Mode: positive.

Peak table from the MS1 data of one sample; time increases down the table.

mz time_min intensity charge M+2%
126.989 2.09 3.5e3 - -
271.913 2.09 3.2e3 - -
403.717 2.10 4.5e3 2 -
195.122 2.11 1.3e4 - -
233.077 2.11 8.1e3 - -
201.129 2.11 4.4e3 - -
352.150 2.13 3.6e3 2 -
252.071 2.14 1.0e4 - -
300.690 2.15 4.3e3 2 -
425.680 2.15 3.9e3 2 -
424.194 2.15 2.4e4 2 -
413.204 2.15 5.2e3 2 -
450.265 2.15 4.3e3 2 -
432.177 2.15 4.2e3 2 -
803.414 2.15 4.2e3 1 -
409.172 2.15 3.9e3 2 -
247.128 2.16 1.1e4 - -
402.213 2.16 5.1e3 2 -
298.043 2.16 3.5e3 - -
431.533 2.17 6.2e3 3 -
635.805 2.17 3.1e3 2 -
70.013 2.18 5.7e3 - -
506.461 2.18 3.4e3 - -
239.969 2.19 6.4e3 - -
408.883 2.19 1.6e4 3 -
613.320 2.19 3.6e3 2 -
421.533 2.19 3.3e3 3 -
302.410 2.19 3.1e3 - -
207.110 2.20 9.0e3 - -
482.702 2.21 3.4e3 2 -
432.700 2.22 3.5e3 2 -
403.550 2.22 3.4e3 - -
337.129 2.22 1.2e4 1 -
334.159 2.22 3.4e3 - -
561.286 2.22 3.3e3 - -
271.913 2.22 3.1e3 - -
417.244 2.23 1.3e4 - -
297.169 2.23 1.0e4 2 -
365.212 2.23 2.5e4 2 -
239.969 2.23 6.6e3 - -
